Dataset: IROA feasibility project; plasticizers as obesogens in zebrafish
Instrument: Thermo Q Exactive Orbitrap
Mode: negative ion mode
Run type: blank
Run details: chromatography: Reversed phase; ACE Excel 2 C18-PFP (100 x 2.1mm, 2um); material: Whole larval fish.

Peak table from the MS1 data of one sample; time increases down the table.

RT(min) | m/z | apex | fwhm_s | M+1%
3.89 | 232.902 | 8.4e4 | 299 | -
3.89 | 100.985 | 2.5e4 | 7 | -
3.89 | 230.975 | 1.8e4 | 3 | -
3.90 | 121.030 | 2.5e4 | 46 | -
3.90 | 263.939 | 1.9e4 | 6 | -
3.90 | 157.979 | 2.1e4 | 5 | -
3.90 | 82.971 | 1.9e4 | 9 | -
3.91 | 112.989 | 1.9e4 | 3 | -
3.92 | 198.894 | 1.9e4 | 2 | -
3.93 | 170.921 | 1.7e4 | 2 | -
3.95 | 211.981 | 1.9e4 | 4 | -
3.95 | 212.966 | 1.7e4 | 3 | -
3.95 | 89.076 | 1.9e5 | 2 | -
3.95 | 240.910 | 5.9e4 | 239 | -
3.96 | 117.114 | 1.8e4 | 2 | -
3.96 | 88.899 | 1.9e5 | 2 | -
3.98 | 89.076 | 1.4e5 | 1 | -
3.98 | 88.901 | 1.2e5 | 1 | -
3.98 | 178.957 | 3.1e4 | 5 | -
3.98 | 120.002 | 2.4e4 | 3 | -
3.99 | 256.902 | 1.9e4 | 8 | -
4.00 | 172.970 | 4.0e4 | 136 | -
4.00 | 89.024 | 3.2e4 | 10 | -
4.00 | 117.056 | 7.3e4 | 5 | -
4.03 | 238.877 | 2.7e4 | 2 | -
4.06 | 180.999 | 1.8e4 | 2 | -
4.08 | 219.893 | 1.9e4 | 9 | -
4.09 | 94.924 | 1.8e4 | 4 | -
4.10 | 112.989 | 1.9e4 | 2 | -
4.10 | 88.901 | 1.3e5 | 3 | -
4.10 | 310.917 | 1.7e4 | 2 | -
4.11 | 89.010 | 1.5e5 | 4 | -
4.12 | 211.981 | 1.9e4 | 2 | -
4.13 | 286.934 | 1.9e4 | 2 | -
4.13 | 302.899 | 2.0e4 | 5 | -
4.15 | 308.914 | 2.1e4 | 7 | -
4.15 | 160.842 | 1.7e4 | 2 | -
4.15 | 256.955 | 4.9e4 | 237 | -
4.16 | 418.904 | 1.1e5 | 251 | -
4.17 | 318.829 | 1.7e4 | 4 | -
4.18 | 100.988 | 8.4e4 | 1 | -
4.18 | 148.944 | 2.5e4 | 3 | -
4.18 | 144.945 | 1.9e4 | 7 | -
4.18 | 199.937 | 1.8e4 | 1 | -
4.20 | 112.989 | 2.1e4 | 2 | -
4.20 | 130.014 | 2.3e4 | 19 | -
4.21 | 115.015 | 1.9e4 | 2 | -
4.21 | 94.980 | 1.8e4 | 1 | -
4.23 | 89.075 | 1.6e5 | 1 | -
4.23 | 89.009 | 1.6e5 | 2 | -
4.23 | 156.962 | 2.5e4 | 36 | -
4.23 | 88.899 | 1.5e5 | 3 | -
4.23 | 258.971 | 2.0e4 | 2 | -
4.26 | 89.076 | 9.7e4 | 2 | -
4.26 | 88.901 | 8.9e4 | 5 | -
4.26 | 286.933 | 1.7e4 | 4 | -
4.27 | 100.988 | 9.0e4 | 18 | -
4.29 | 88.899 | 1.3e5 | 2 | -
4.29 | 127.015 | 1.9e4 | 3 | -
4.30 | 89.075 | 1.8e5 | 2 | -
4.31 | 89.009 | 1.6e5 | 6 | -
4.31 | 202.970 | 3.8e4 | 181 | -
4.31 | 88.901 | 1.2e5 | 2 | -
4.33 | 134.865 | 2.2e4 | 7 | -
4.34 | 263.939 | 2.3e4 | 8 | -
4.35 | 92.928 | 2.5e4 | 1 | -
4.36 | 72.992 | 1.8e5 | 27 | -
4.36 | 352.931 | 2.1e4 | 3 | -
4.36 | 286.934 | 1.8e4 | 1 | -
4.37 | 89.076 | 1.0e5 | 2 | -
4.37 | 196.921 | 6.4e4 | 258 | -
4.37 | 310.931 | 2.0e4 | 2 | -
4.37 | 88.900 | 1.3e5 | 1 | -
4.38 | 89.024 | 2.5e4 | 7 | -
4.39 | 89.011 | 1.2e5 | 2 | -
4.40 | 344.880 | 2.1e4 | 1 | -
4.41 | 89.075 | 1.5e5 | 3 | -
4.41 | 302.898 | 1.9e4 | 3 | -
4.41 | 72.992 | 1.6e5 | 3 | -
4.41 | 229.963 | 2.0e4 | 7 | -
4.41 | 198.894 | 2.0e4 | 2 | -
4.43 | 118.992 | 2.2e4 | 17 | -
4.44 | 82.971 | 2.1e4 | 8 | -
4.45 | 334.877 | 1.9e4 | 2 | -
4.46 | 256.903 | 1.9e4 | 6 | -
4.46 | 88.901 | 1.1e5 | 2 | -
4.47 | 88.965 | 1.7e5 | 10 | -
4.47 | 78.958 | 2.3e4 | 10 | -
4.48 | 374.911 | 2.8e4 | 6 | -
4.48 | 144.945 | 2.3e4 | 6 | -
4.48 | 117.114 | 1.8e4 | 1 | -
4.49 | 118.992 | 2.2e4 | 5 | -
4.51 | 72.992 | 1.6e5 | 6 | -
4.52 | 211.981 | 1.7e4 | 2 | -
4.54 | 184.970 | 2.7e4 | 3 | -
4.55 | 72.992 | 1.5e5 | 1 | -
4.56 | 92.007 | 6.9e4 | 64 | -
4.56 | 246.944 | 2.9e4 | 69 | -
4.56 | 138.965 | 4.8e4 | 240 | -
4.56 | 238.877 | 2.4e4 | 6 | -
4.56 | 230.975 | 1.9e4 | 3 | -
4.57 | 88.901 | 8.8e4 | 3 | -
4.57 | 219.893 | 2.4e4 | 2 | -
4.57 | 186.965 | 9.5e4 | 311 | -
4.57 | 117.114 | 1.9e4 | 2 | -
4.58 | 88.899 | 1.6e5 | 2 | -
4.59 | 72.992 | 1.8e5 | 20 | -
4.59 | 100.988 | 8.7e4 | 61 | -
4.60 | 103.999 | 1.7e4 | 1 | -
4.61 | 89.011 | 1.4e5 | 1 | -
4.61 | 136.932 | 1.9e4 | 2 | -
4.62 | 302.898 | 2.0e4 | 3 | -
4.63 | 308.930 | 1.7e4 | 3 | -
4.64 | 89.075 | 1.9e5 | 1 | -
4.64 | 88.899 | 1.3e5 | 2 | -
4.65 | 131.035 | 4.7e4 | 5 | -
4.65 | 89.010 | 1.7e5 | 10 | -
4.66 | 88.902 | 9.3e4 | 2 | -
4.67 | 89.075 | 1.6e5 | 2 | -
4.67 | 222.936 | 2.9e4 | 40 | -
4.67 | 263.939 | 1.9e4 | 3 | -
4.68 | 118.992 | 2.4e4 | 58 | -
4.69 | 144.923 | 2.7e4 | 2 | -
4.69 | 157.979 | 2.1e4 | 3 | -
4.71 | 312.942 | 1.9e5 | 260 | 12
4.71 | 111.020 | 1.7e4 | 5 | -
4.72 | 89.075 | 1.4e5 | 1 | -
4.72 | 88.901 | 8.3e4 | 2 | -
4.72 | 160.918 | 2.0e4 | 11 | -
4.72 | 88.899 | 1.2e5 | 2 | -
4.73 | 89.077 | 4.8e4 | 2 | -
4.73 | 344.879 | 2.0e4 | 3 | -
4.74 | 308.914 | 2.1e4 | 4 | -
4.74 | 112.989 | 1.9e4 | 3 | -
4.74 | 302.899 | 2.3e4 | 3 | -
4.74 | 120.002 | 1.9e4 | 4 | -
4.75 | 246.970 | 2.4e4 | 25 | -
4.76 | 89.074 | 1.1e5 | 1 | -
4.76 | 88.899 | 1.2e5 | 1 | -
4.78 | 88.965 | 1.7e5 | 4 | -
4.78 | 198.894 | 2.3e4 | 6 | -
4.78 | 229.963 | 1.8e4 | 2 | -
4.79 | 219.949 | 1.8e4 | 2 | -
4.81 | 286.934 | 2.0e4 | 1 | -
4.81 | 180.999 | 1.8e4 | 5 | -
4.82 | 89.075 | 1.1e5 | 1 | -
4.82 | 88.899 | 6.8e4 | 4 | -
4.83 | 136.932 | 1.9e4 | 5 | -
4.84 | 259.876 | 3.9e4 | 12 | -
4.84 | 112.989 | 2.2e4 | 3 | -
4.85 | 240.928 | 9.7e4 | 303 | -
4.88 | 89.074 | 1.2e5 | 2 | -
4.88 | 89.011 | 1.3e5 | 2 | -
4.89 | 230.975 | 2.4e4 | 4 | -
4.90 | 117.115 | 1.7e4 | 2 | -
4.90 | 88.899 | 1.8e5 | 2 | -
4.90 | 88.901 | 1.2e5 | 2 | -
4.90 | 112.989 | 1.8e4 | 2 | -
4.91 | 219.893 | 2.1e4 | 1 | -
4.91 | 88.965 | 1.8e5 | 6 | -
4.91 | 72.992 | 1.5e5 | 2 | -
4.91 | 136.932 | 2.1e4 | 5 | -
4.92 | 134.865 | 2.2e4 | 9 | -
4.92 | 198.894 | 2.1e4 | 4 | -
4.95 | 89.077 | 4.2e4 | 4 | -
4.95 | 144.945 | 2.1e4 | 4 | -
4.96 | 89.074 | 1.1e5 | 1 | -
4.96 | 88.899 | 1.1e5 | 1 | -
4.96 | 148.025 | 2.6e4 | 15 | -
4.96 | 310.932 | 1.9e4 | 4 | -
4.97 | 318.829 | 1.7e4 | 7 | -
4.97 | 112.989 | 1.8e4 | 3 | -
4.98 | 238.877 | 2.2e4 | 4 | -
4.99 | 307.928 | 5.1e4 | 245 | -
5.00 | 115.999 | 2.0e4 | 4 | -
5.01 | 263.939 | 1.9e4 | 2 | -
5.02 | 290.933 | 1.8e4 | 3 | -
5.02 | 92.007 | 6.6e4 | 22 | -
5.02 | 328.907 | 3.0e4 | 9 | -
5.02 | 198.894 | 2.0e4 | 1 | -
5.03 | 88.901 | 1.1e5 | 1 | -
5.04 | 344.879 | 2.3e4 | 2 | -
5.05 | 198.894 | 2.1e4 | 1 | -
5.06 | 170.921 | 1.7e4 | 2 | -
5.07 | 78.958 | 1.9e4 | 8 | -
5.07 | 94.980 | 1.8e4 | 2 | -
5.08 | 89.075 | 1.8e5 | 2 | -
5.08 | 88.901 | 1.6e5 | 1 | -
5.10 | 100.985 | 2.7e4 | 3 | -
5.10 | 172.940 | 1.7e5 | 281 | -
5.11 | 88.965 | 1.7e5 | 7 | -
5.12 | 224.963 | 3.4e4 | 279 | -
5.12 | 298.916 | 2.5e4 | 1 | -
5.13 | 89.075 | 1.7e5 | 2 | -
5.13 | 263.939 | 1.9e4 | 2 | -
5.13 | 302.899 | 2.0e4 | 2 | -
5.14 | 162.839 | 1.7e4 | 1 | -
5.15 | 219.893 | 2.3e4 | 4 | -
5.16 | 117.114 | 1.9e4 | 2 | -
5.17 | 89.011 | 1.2e5 | 4 | -
5.17 | 308.930 | 1.6e4 | 1 | -
5.18 | 89.009 | 1.8e5 | 14 | -
5.20 | 230.975 | 2.3e4 | 2 | -
5.20 | 92.007 | 6.9e4 | 36 | -
5.20 | 256.902 | 2.1e4 | 6 | -
5.20 | 419.906 | 1.7e4 | 2 | -
5.21 | 268.953 | 4.0e4 | 15 | -
5.21 | 238.877 | 2.5e4 | 3 | -
5.21 | 216.939 | 1.8e4 | 5 | -
5.21 | 229.963 | 1.9e4 | 11 | -
5.21 | 78.958 | 1.9e4 | 2 | -
5.24 | 352.931 | 1.9e4 | 4 | -
5.26 | 238.877 | 2.1e4 | 3 | -
5.27 | 88.899 | 1.7e5 | 2 | -
5.27 | 117.114 | 1.8e4 | 2 | -
5.28 | 256.902 | 2.1e4 | 2 | -
5.28 | 88.902 | 1.4e5 | 1 | -
5.29 | 89.077 | 5.7e4 | 1 | -
5.30 | 219.893 | 1.9e4 | 3 | -
5.30 | 536.897 | 1.8e4 | 1 | -
5.31 | 446.899 | 1.8e4 | 3 | -
5.31 | 219.949 | 1.9e4 | 2 | -
5.31 | 340.937 | 2.6e4 | 16 | -
5.32 | 89.075 | 1.4e5 | 3 | -
5.32 | 117.986 | 1.4e5 | 310 | -
5.33 | 144.945 | 2.0e4 | 3 | -
5.33 | 334.877 | 1.7e4 | 3 | -
5.33 | 112.989 | 1.9e4 | 4 | -
5.34 | 134.865 | 2.3e4 | 7 | -
5.35 | 100.985 | 2.9e4 | 3 | -
5.36 | 89.075 | 1.7e5 | 1 | -
5.36 | 88.899 | 1.4e5 | 1 | -
5.36 | 134.994 | 1.2e5 | 245 | -
5.36 | 88.901 | 1.0e5 | 1 | -
5.36 | 212.966 | 1.7e4 | 3 | -
5.37 | 132.868 | 3.1e4 | 5 | -
5.37 | 231.978 | 2.5e4 | 2 | -
5.37 | 203.983 | 1.8e4 | 1 | -
5.38 | 256.902 | 1.8e4 | 3 | -
5.38 | 198.894 | 2.2e4 | 4 | -
5.38 | 330.922 | 2.2e4 | 6 | -
5.39 | 229.963 | 2.0e4 | 3 | -
5.39 | 352.931 | 2.2e4 | 2 | -
5.40 | 180.999 | 2.1e4 | 5 | -
5.44 | 160.918 | 1.7e4 | 2 | -
5.46 | 89.075 | 1.5e5 | 2 | -
5.46 | 162.989 | 2.2e4 | 5 | -
5.46 | 352.931 | 1.7e4 | 3 | -
5.46 | 258.971 | 1.7e4 | 5 | -
5.47 | 89.076 | 1.5e5 | 2 | -
5.48 | 82.971 | 2.1e4 | 5 | -
5.49 | 89.010 | 1.8e5 | 17 | -
5.50 | 290.933 | 1.9e4 | 8 | -
5.50 | 308.930 | 1.7e4 | 4 | -
5.51 | 230.975 | 1.9e4 | 3 | -
5.51 | 302.898 | 2.0e4 | 4 | -
5.52 | 219.893 | 2.2e4 | 4 | -
5.55 | 88.899 | 1.7e5 | 3 | -
5.55 | 117.114 | 2.0e4 | 1 | -
5.55 | 88.965 | 1.6e5 | 3 | -
5.55 | 88.901 | 1.3e5 | 2 | -
5.57 | 100.988 | 8.2e4 | 6 | -
5.58 | 269.854 | 1.9e4 | 1 | -
5.58 | 310.931 | 2.0e4 | 7 | -
5.59 | 88.965 | 1.7e5 | 8 | -
5.59 | 88.899 | 1.2e5 | 1 | -
5.60 | 160.842 | 1.7e4 | 2 | -
5.62 | 88.901 | 1.3e5 | 2 | -
5.62 | 198.894 | 2.5e4 | 3 | -
5.62 | 89.077 | 3.3e4 | 1 | -
5.63 | 100.988 | 7.6e4 | 3 | -
5.65 | 112.989 | 1.9e4 | 5 | -
5.65 | 219.893 | 1.7e4 | 3 | -
5.66 | 89.010 | 1.7e5 | 13 | -
5.66 | 100.988 | 6.7e4 | 2 | -
5.66 | 89.075 | 1.5e5 | 1 | -
5.67 | 88.899 | 1.3e5 | 3 | -
5.68 | 256.902 | 1.7e4 | 3 | -
5.69 | 157.979 | 2.2e4 | 7 | -
5.70 | 100.988 | 7.1e4 | 11 | -
5.71 | 88.901 | 9.8e4 | 1 | -
5.71 | 89.076 | 8.8e4 | 2 | -
5.73 | 302.899 | 2.0e4 | 2 | -
5.75 | 89.075 | 1.7e5 | 2 | -
5.75 | 88.899 | 1.5e5 | 3 | -
5.75 | 89.077 | 5.7e4 | 2 | -
5.76 | 330.922 | 2.1e4 | 2 | -
5.79 | 89.075 | 1.4e5 | 2 | -
5.79 | 231.978 | 2.0e4 | 1 | -
5.80 | 374.912 | 2.0e4 | 3 | -
5.82 | 127.999 | 4.0e4 | 39 | -
5.82 | 120.002 | 2.9e4 | 2 | -
5.84 | 88.965 | 1.6e5 | 11 | -
5.86 | 88.966 | 1.0e5 | 2 | -
5.87 | 114.990 | 2.0e4 | 2 | -
5.88 | 100.988 | 5.3e4 | 1 | -
5.89 | 89.075 | 1.0e5 | 3 | -
5.90 | 88.901 | 8.7e4 | 2 | -
5.90 | 100.988 | 5.7e4 | 3 | -
5.90 | 196.941 | 1.8e4 | 4 | -
5.90 | 134.009 | 2.3e4 | 14 | -
5.91 | 155.010 | 4.3e4 | 47 | -
5.91 | 174.004 | 3.6e4 | 25 | -
5.91 | 446.901 | 1.8e4 | 2 | -
5.92 | 231.956 | 2.3e4 | 14 | -
5.92 | 189.999 | 3.0e4 | 38 | -
5.92 | 238.877 | 2.1e4 | 4 | -
5.93 | 88.966 | 1.3e5 | 2 | -
5.94 | 92.025 | 6.2e4 | 8 | -
5.95 | 140.980 | 1.7e4 | 2 | -
5.95 | 88.899 | 1.1e5 | 2 | -
5.95 | 100.988 | 3.9e4 | 1 | -
5.96 | 89.075 | 1.3e5 | 4 | -
5.96 | 149.009 | 5.9e4 | 49 | -
5.97 | 219.893 | 1.8e4 | 5 | -
5.97 | 100.988 | 5.0e4 | 4 | -
6.00 | 92.025 | 7.2e4 | 3 | -
6.00 | 184.970 | 2.8e4 | 72 | -
6.00 | 89.076 | 6.5e4 | 1 | -
6.01 | 115.999 | 5.8e4 | 63 | -
6.02 | 198.936 | 1.4e5 | 346 | -
6.02 | 146.010 | 6.7e4 | 55 | -
6.02 | 211.981 | 4.1e4 | 55 | -
6.02 | 101.007 | 4.0e4 | 62 | 14
6.02 | 197.940 | 1.8e4 | 5 | -
6.04 | 89.075 | 9.4e4 | 1 | -
6.04 | 88.899 | 8.7e4 | 3 | -
6.05 | 131.018 | 1.8e4 | 2 | -
6.05 | 308.914 | 1.8e4 | 4 | -
6.06 | 131.035 | 1.1e5 | 4 | -
6.07 | 100.988 | 4.4e4 | 3 | -
6.07 | 103.999 | 2.8e4 | 24 | -
6.08 | 92.025 | 8.4e4 | 5 | -
6.08 | 88.901 | 5.0e4 | 1 | -
6.09 | 198.894 | 1.7e4 | 11 | -
6.10 | 201.015 | 4.0e4 | 48 | -
6.12 | 89.077 | 3.2e4 | 2 | -
6.14 | 308.915 | 2.0e4 | 3 | -
6.15 | 89.075 | 1.2e5 | 3 | -
6.15 | 92.025 | 9.3e4 | 2 | -
6.15 | 88.899 | 8.6e4 | 2 | -
6.15 | 92.007 | 6.8e4 | 25 | -
6.15 | 89.010 | 1.1e5 | 2 | -
6.16 | 148.025 | 1.3e5 | 61 | 3
6.16 | 100.988 | 4.0e4 | 2 | -
6.16 | 88.901 | 5.4e4 | 3 | -
6.17 | 92.025 | 9.9e4 | 2 | -
6.17 | 204.014 | 1.8e4 | 5 | -
6.18 | 227.054 | 4.0e4 | 2 | -
6.19 | 97.065 | 4.5e4 | 3 | -
6.19 | 159.066 | 1.6e5 | 3 | -
6.19 | 92.025 | 9.8e4 | 3 | -
6.19 | 158.009 | 4.6e4 | 54 | -
6.19 | 101.024 | 4.5e4 | 3 | -
6.19 | 100.988 | 4.0e4 | 4 | -
6.20 | 305.941 | 2.2e4 | 11 | -
6.20 | 131.018 | 2.3e4 | 8 | -
6.21 | 137.981 | 2.5e4 | 61 | -
6.25 | 92.025 | 1.2e5 | 3 | 3
6.25 | 199.036 | 2.0e4 | 14 | -
6.25 | 88.901 | 5.6e4 | 2 | -
6.26 | 132.030 | 1.2e5 | 80 | -
6.26 | 92.007 | 7.1e4 | 21 | -
6.26 | 143.009 | 1.7e4 | 4 | -
6.27 | 103.014 | 7.6e4 | 111 | -
6.28 | 269.854 | 2.5e4 | 21 | -
6.28 | 89.075 | 8.6e4 | 2 | -
6.28 | 221.941 | 2.3e4 | 8 | -
6.29 | 88.899 | 8.1e4 | 1 | -
6.29 | 282.069 | 3.2e4 | 3 | -
6.29 | 237.076 | 1.7e4 | 3 | -
6.29 | 300.049 | 1.3e5 | 3 | 4
6.29 | 138.031 | 1.1e5 | 89 | -
6.29 | 142.015 | 5.8e4 | 62 | -
6.29 | 344.040 | 2.4e4 | 3 | -
6.29 | 153.065 | 2.2e4 | 3 | -
6.29 | 132.995 | 2.1e4 | 6 | -
6.29 | 118.015 | 1.3e5 | 89 | 3
6.29 | 112.004 | 1.2e5 | 67 | -
6.29 | 164.072 | 1.1e5 | 3 | 12
6.29 | 99.019 | 1.0e5 | 24 | -
6.29 | 139.015 | 7.3e4 | 62 | -
6.29 | 133.014 | 5.5e4 | 65 | -
6.29 | 306.066 | 4.4e4 | 3 | -
6.29 | 231.025 | 3.4e4 | 49 | -
6.29 | 232.059 | 2.7e4 | 3 | -
6.29 | 316.022 | 1.8e4 | 3 | -
6.30 | 169.088 | 7.9e4 | 3 | -
6.30 | 368.035 | 3.9e4 | 3 | -
6.30 | 228.050 | 2.8e4 | 3 | -
6.31 | 160.025 | 3.6e4 | 53 | -
6.31 | 159.066 | 1.9e4 | 4 | -
6.31 | 97.004 | 3.7e4 | 70 | -
6.32 | 92.025 | 1.2e5 | 1 | 8
6.32 | 89.075 | 8.5e4 | 2 | -
6.33 | 88.901 | 7.2e4 | 1 | -
6.34 | 89.024 | 3.1e4 | 49 | -
6.34 | 75.008 | 1.2e5 | 51 | -
6.34 | 104.035 | 1.9e4 | 5 | -
6.36 | 84.990 | 1.0e5 | 73 | -
